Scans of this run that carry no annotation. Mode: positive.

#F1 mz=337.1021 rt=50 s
179.111[999]
220.050[571]
273.049[652]
280.116[122]
291.176[632]

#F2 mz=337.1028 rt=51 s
159.810[172]
195.244[197]
214.870[255]
240.242[267]
255.037[267]
302.218[165]
317.148[344]
333.019[159]
337.104[999]

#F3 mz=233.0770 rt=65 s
135.054[206]
152.027[260]
156.928[248]
157.085[206]
160.950[170]
162.965[345]
174.051[200]
174.974[109]
182.905[297]
187.006[260]
215.089[248]
229.069[321]
233.076[999]

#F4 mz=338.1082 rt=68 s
126.959[450]
167.070[832]
173.993[483]
179.929[300]
182.080[699]
191.147[500]
195.113[283]
226.932[783]
251.051[999]
262.994[683]
276.222[783]
280.866[583]
281.326[683]
289.189[999]
295.091[450]
304.958[316]
319.271[749]
322.341[733]
324.908[533]
333.212[649]
334.405[300]
336.271[383]

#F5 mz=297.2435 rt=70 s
121.048[304]
193.991[109]
199.154[250]
208.942[343]
214.205[390]
239.232[406]
257.250[999]
258.254[234]
275.782[125]
281.139[273]
295.153[265]

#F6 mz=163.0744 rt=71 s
124.075[999]

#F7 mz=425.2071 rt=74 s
207.865[298]
295.207[744]
309.227[808]
311.278[553]
313.205[765]
314.206[765]
341.198[510]
365.137[999]
371.144[978]
384.838[723]
385.217[255]
390.119[680]
405.225[489]
422.256[723]

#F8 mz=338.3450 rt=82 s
97.069[477]
140.981[908]
143.870[250]
143.970[341]
152.077[999]
178.175[704]
195.016[817]
199.053[908]
244.989[817]
245.070[840]
285.848[840]
311.759[817]
313.223[999]
335.050[977]

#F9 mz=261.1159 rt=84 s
132.107[692]
224.135[692]
241.135[999]
245.002[557]

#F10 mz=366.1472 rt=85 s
225.017[722]
236.882[999]
301.969[722]
364.308[943]

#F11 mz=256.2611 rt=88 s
103.073[957]
135.116[744]
159.132[999]
163.076[957]
201.180[935]
213.920[723]
215.910[701]
237.214[914]

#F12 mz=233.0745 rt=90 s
107.082[871]
190.965[999]
231.016[978]

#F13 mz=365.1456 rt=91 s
189.781[128]
191.777[999]
205.099[425]
243.092[489]
270.928[680]
276.930[659]
307.738[361]
309.153[744]
312.951[829]
343.160[914]
346.246[936]
361.748[468]

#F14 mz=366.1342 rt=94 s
103.124[759]
121.072[999]
134.047[759]
179.047[699]
243.201[659]
250.159[839]
252.134[539]
263.110[340]
275.786[739]
307.214[420]

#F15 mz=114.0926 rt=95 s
84.026[272]
114.091[999]

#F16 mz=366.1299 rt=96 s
256.890[924]
313.747[974]
318.738[974]
339.355[999]
341.231[674]
350.283[599]

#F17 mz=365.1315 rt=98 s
97.034[97]
154.101[135]
174.990[135]
178.034[144]
179.153[38]
206.942[88]
230.962[108]
243.099[152]
285.276[146]
298.881[38]
305.246[105]
325.059[88]
341.102[111]
341.227[82]
342.015[111]
342.236[132]
345.250[103]
360.417[135]
363.223[67]
363.321[132]
365.136[999]

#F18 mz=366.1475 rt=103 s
207.105[825]
220.836[525]
337.203[999]
364.172[974]

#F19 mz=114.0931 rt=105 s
83.453[210]
114.092[999]

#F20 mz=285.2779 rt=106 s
114.091[354]
139.146[383]
147.031[241]
167.114[361]
175.014[262]
200.045[326]
200.243[241]
205.199[220]
209.187[376]
219.207[390]
249.260[276]
250.159[305]
265.261[269]
268.044[170]
283.149[213]
283.266[198]
285.274[999]

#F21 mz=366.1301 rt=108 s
188.807[188]
211.059[603]
243.108[886]
312.051[999]
315.959[151]
341.231[622]
342.858[528]
349.249[603]
360.973[603]
362.438[509]

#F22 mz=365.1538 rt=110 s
135.015[999]
163.081[699]
176.116[719]
225.836[500]
263.226[120]
310.250[260]
337.173[659]
363.204[739]

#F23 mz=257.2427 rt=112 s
82.112[104]
96.883[121]
135.054[163]
163.073[177]
166.985[90]
167.098[132]
185.924[108]
186.984[108]
194.924[111]
209.152[142]
235.054[180]
236.935[142]
237.223[135]
237.950[114]
239.149[128]
255.066[173]
255.183[83]
255.266[118]
257.245[999]

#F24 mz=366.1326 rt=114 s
77.978[207]
130.998[184]
192.240[307]
192.906[212]
211.027[162]
267.750[134]
275.095[156]
276.937[145]
300.069[363]
310.874[268]
319.239[73]
323.027[285]
330.985[73]
331.778[240]
333.070[246]
346.345[195]
352.294[257]
362.040[184]
363.977[89]
366.136[999]

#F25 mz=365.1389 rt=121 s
102.948[121]
176.198[87]
177.901[84]
182.037[109]
188.771[131]
190.946[121]
198.898[101]
204.077[82]
205.826[114]
222.962[94]
243.098[82]
250.090[99]
263.226[134]
278.137[79]
291.332[79]
293.050[82]
299.966[101]
301.143[84]
304.791[79]
347.017[87]
347.261[87]
365.135[999]

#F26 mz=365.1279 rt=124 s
222.018[673]
247.078[530]
286.033[387]
306.981[489]
307.159[510]
318.039[347]
319.891[591]
321.206[999]
336.169[999]
362.919[693]
363.246[754]

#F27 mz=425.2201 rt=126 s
173.173[372]
185.775[449]
203.046[381]
238.921[474]
264.866[102]
265.070[339]
265.099[372]
294.677[423]
298.028[364]
311.133[245]
313.835[203]
339.189[229]
339.274[195]
345.061[220]
361.120[356]
409.092[169]
418.794[347]
423.238[262]
425.215[999]

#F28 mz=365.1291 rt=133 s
89.951[548]
115.035[548]
199.199[451]
208.232[870]
214.167[516]
220.836[322]
221.168[709]
223.060[999]
233.999[226]
257.251[660]
273.013[322]
283.118[564]
303.104[209]
304.812[870]
308.097[564]
314.898[419]
319.154[419]
337.736[306]
345.210[516]
355.672[338]
359.835[290]
363.255[628]

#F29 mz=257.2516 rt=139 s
105.032[123]
169.124[284]
174.172[323]
231.940[238]
236.913[261]
254.992[546]
255.155[330]
257.252[999]

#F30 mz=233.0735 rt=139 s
159.109[840]
170.956[420]
192.975[380]
231.164[999]

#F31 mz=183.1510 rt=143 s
97.967[381]
135.086[336]
141.959[999]
155.103[336]
156.138[336]
159.969[400]
163.116[454]
183.153[345]

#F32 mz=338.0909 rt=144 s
131.005[999]
285.199[842]
296.125[705]
296.200[529]
313.029[822]
313.187[666]
324.220[705]
336.114[803]

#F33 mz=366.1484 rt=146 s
234.021[610]
253.945[677]
277.159[745]
330.902[559]
332.900[508]
342.247[677]
346.324[999]

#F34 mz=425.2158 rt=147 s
139.041[211]
207.222[220]
267.959[122]
277.829[160]
290.287[150]
291.098[169]
313.198[131]
355.229[220]
366.145[122]
376.188[192]
385.983[131]
386.167[178]
394.112[244]
406.456[239]
425.211[999]

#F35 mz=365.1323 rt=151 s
105.903[38]
125.128[110]
137.132[116]
196.941[38]
200.000[142]
225.280[67]
237.072[128]
244.892[102]
260.048[67]
286.962[125]
298.895[136]
301.906[148]
326.949[125]
329.162[105]
329.838[139]
338.281[128]
349.226[160]
363.055[102]
363.253[110]
363.298[90]
365.133[999]

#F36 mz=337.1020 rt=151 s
197.064[297]
227.127[275]
317.198[123]
320.293[174]
321.309[376]
337.102[999]

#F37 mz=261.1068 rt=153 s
116.053[709]
130.086[725]
164.982[628]
184.056[531]
219.100[612]
223.134[999]
223.950[677]
243.232[660]

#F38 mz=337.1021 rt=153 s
76.997[262]
160.983[191]
204.922[186]
251.234[115]
314.834[257]
328.946[180]
334.816[93]
335.119[251]
335.242[169]
337.105[999]

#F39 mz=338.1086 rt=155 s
90.128[566]
125.131[528]
170.083[735]
192.031[717]
192.119[528]
206.061[622]
214.164[773]
222.057[377]
227.091[584]
263.194[773]
288.029[264]
292.093[848]
311.868[830]
313.201[566]
327.097[999]
333.394[943]

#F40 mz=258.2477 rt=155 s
113.130[415]
158.949[415]
170.047[485]
195.077[425]
210.195[198]
215.200[317]
239.161[158]
256.026[198]
256.132[603]
258.249[999]

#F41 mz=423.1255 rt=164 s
96.853[333]
139.039[728]
140.042[291]
161.059[264]
163.032[222]
165.051[298]
168.219[395]
173.899[243]
181.050[243]
203.063[250]
265.112[284]
291.083[999]
292.087[742]
304.155[264]
327.940[354]
331.210[243]
337.173[243]
357.205[222]
369.053[278]
375.196[243]
377.204[250]
381.227[278]

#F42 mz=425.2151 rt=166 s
123.047[230]
135.047[196]
140.035[182]
147.048[142]
160.005[405]
169.046[310]
169.088[263]
176.896[317]
207.073[223]
243.130[236]
273.079[216]
289.805[122]
291.086[317]
309.997[149]
311.078[196]
314.206[263]
355.102[223]
365.183[290]
393.113[175]
413.383[331]
423.169[128]
425.212[999]

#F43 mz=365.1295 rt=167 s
209.008[86]
211.059[115]
249.068[64]
267.119[144]
297.205[102]
307.162[99]
316.097[99]
329.907[121]
340.015[140]
346.180[115]
349.814[54]
361.707[77]
361.764[67]
363.158[137]
365.134[999]

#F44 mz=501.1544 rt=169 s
120.084[356]
127.853[110]
137.058[288]
191.070[432]
199.792[262]
221.132[364]
233.817[102]
275.069[178]
337.023[288]
345.694[51]
361.128[406]
400.794[178]
414.116[322]
426.837[93]
430.137[330]
447.077[347]
476.769[330]
478.665[152]
493.409[660]
501.159[999]

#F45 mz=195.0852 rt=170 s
99.046[244]
135.045[220]
138.065[280]
175.103[220]
193.158[256]
195.089[999]

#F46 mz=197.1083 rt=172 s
82.883[136]
111.971[224]
117.065[198]
138.067[180]
151.043[79]
166.957[189]
174.972[88]
195.090[999]
195.219[75]

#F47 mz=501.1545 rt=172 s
102.972[159]
137.051[147]
157.040[147]
175.130[162]
267.930[136]
274.109[129]
282.129[136]
283.089[118]
292.124[162]
302.669[136]
303.164[118]
305.125[162]
321.003[125]
339.348[159]
386.985[125]
394.108[155]
411.209[147]
417.192[184]
441.251[140]
469.289[147]
499.124[151]
501.160[999]

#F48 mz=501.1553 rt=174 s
173.037[86]
181.046[88]
185.079[86]
187.178[92]
232.043[74]
241.148[72]
283.156[102]
291.186[76]
350.787[102]
365.111[99]
365.150[116]
372.100[74]
393.816[111]
416.806[81]
429.300[113]
434.117[111]
457.064[86]
462.736[104]
480.217[74]
483.187[67]
499.160[83]
501.157[999]

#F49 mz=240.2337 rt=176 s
123.117[724]
138.141[739]
147.115[449]
157.085[796]
163.075[999]
164.076[594]
175.029[695]
197.131[521]
202.188[478]
221.932[217]
225.074[622]

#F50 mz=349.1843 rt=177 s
99.050[384]
110.035[576]
126.059[500]
133.123[410]
153.060[999]
155.090[563]
183.080[525]
185.081[512]
197.078[512]
197.097[256]
225.092[397]
227.082[448]
231.016[486]
238.865[205]
239.078[448]
257.101[410]
276.116[448]
293.115[525]
293.173[576]
311.123[218]
315.117[397]
332.174[166]

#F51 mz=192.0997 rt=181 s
80.934[81]
108.079[85]
115.963[85]
126.880[107]
134.064[115]
135.064[73]
143.126[79]
148.075[71]
149.968[87]
150.091[99]
164.086[73]
167.044[83]
170.047[89]
173.999[67]
176.222[83]
192.103[999]

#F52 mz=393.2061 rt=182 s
149.021[169]
194.014[260]
219.104[198]
219.835[152]
240.913[186]
243.055[186]
257.082[169]
264.144[231]
273.082[147]
274.139[395]
288.104[327]
306.092[271]
307.165[248]
321.088[282]
332.787[220]
333.038[282]
346.128[181]
355.053[248]
370.221[288]
388.917[73]
390.859[130]
393.207[999]

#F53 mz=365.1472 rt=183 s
165.113[848]
167.024[773]
171.803[113]
172.038[754]
189.110[810]
192.918[886]
243.089[320]
267.763[923]
277.046[509]
296.163[735]
298.888[773]
305.236[697]
307.186[546]
319.087[867]
323.987[641]
341.169[999]
357.988[113]

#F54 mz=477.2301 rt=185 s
126.052[38]
154.942[278]
164.911[291]
178.996[303]
212.081[133]
220.816[171]
257.130[190]
261.193[247]
265.141[291]
275.135[234]
298.149[221]
305.090[171]
314.866[158]
317.925[234]
319.969[38]
381.180[215]
387.165[190]
402.976[209]
433.176[145]
439.012[278]
477.227[999]

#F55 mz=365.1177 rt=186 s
163.073[596]
167.034[841]
192.056[315]
200.119[648]
211.068[315]
240.233[280]
245.005[421]
250.096[648]
292.090[999]
305.083[683]
334.922[438]
343.149[911]
347.176[596]
362.248[666]
363.105[701]

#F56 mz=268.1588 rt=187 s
109.100[714]
113.966[505]
117.057[461]
123.049[483]
131.085[384]
141.130[483]
159.082[395]
186.066[307]
187.101[571]
202.239[395]
209.112[285]
217.084[384]
218.786[516]
222.066[758]
229.763[307]
249.117[626]
250.072[999]
250.128[395]
250.141[692]
251.117[604]
266.131[340]
268.156[483]

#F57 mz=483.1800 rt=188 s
167.075[109]
193.045[125]
203.021[111]
249.071[135]
264.076[106]
309.115[119]
322.012[138]
322.137[143]
323.235[106]
325.081[103]
337.097[130]
357.359[119]
367.117[119]
402.126[111]
427.693[167]
441.296[114]
448.220[130]
463.057[127]
475.991[132]
481.085[125]
481.263[109]
483.186[999]

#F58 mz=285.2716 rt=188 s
99.040[204]
119.964[375]
131.002[184]
139.118[329]
160.985[276]
169.124[309]
196.071[276]
200.865[263]
201.077[263]
230.218[256]
231.152[250]
245.151[270]
247.028[342]
265.141[237]
268.184[151]
275.108[184]
283.154[999]
283.316[263]
285.273[276]

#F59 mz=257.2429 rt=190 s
104.951[209]
125.100[410]
157.122[320]
164.972[358]
170.106[291]
173.147[298]
174.075[350]
186.060[224]
190.797[432]
192.859[380]
195.110[231]
207.093[313]
219.935[179]
221.147[164]
225.182[209]
237.140[291]
238.066[320]
241.129[283]
249.084[276]
255.072[261]
255.097[343]
257.246[999]

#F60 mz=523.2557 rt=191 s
128.004[333]
167.072[300]
189.097[281]
221.047[287]
250.975[176]
258.059[418]
265.138[202]
266.313[359]
267.158[294]
270.045[242]
279.111[287]
283.160[287]
293.136[300]
324.048[209]
342.181[215]
370.945[340]
400.946[196]
438.229[320]
493.510[287]
509.911[411]
520.977[464]
521.258[999]

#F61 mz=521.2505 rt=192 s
140.132[852]
153.057[803]
211.091[704]
213.042[934]
222.164[819]
237.122[672]
242.975[672]
293.119[786]
304.142[639]
317.174[770]
332.178[688]
337.099[868]
394.211[655]
408.900[754]
409.109[737]
439.066[754]
476.165[917]
498.475[770]
498.515[901]
501.016[754]
507.483[966]
519.149[999]

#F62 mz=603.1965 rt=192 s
175.916[55]
201.026[312]
233.072[513]
248.265[376]
249.112[999]
267.119[403]
321.113[348]
323.146[367]
341.217[412]
356.998[449]
357.981[266]
423.095[385]
432.216[358]
474.113[394]
518.219[302]
527.060[110]
600.216[220]

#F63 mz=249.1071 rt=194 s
123.047[257]
128.053[216]
130.984[283]
142.082[263]
159.085[216]
176.069[331]
183.105[95]
187.073[351]
190.061[270]
191.111[324]
195.044[101]
197.025[169]
199.070[203]
202.191[169]
204.071[310]
247.031[236]
249.111[999]

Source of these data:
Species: Homo sapiens
Mass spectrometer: maXis
Material: skin swab
Method: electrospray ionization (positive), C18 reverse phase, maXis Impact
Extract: ethanol-water (1:1)
Clinical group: healthy
Title: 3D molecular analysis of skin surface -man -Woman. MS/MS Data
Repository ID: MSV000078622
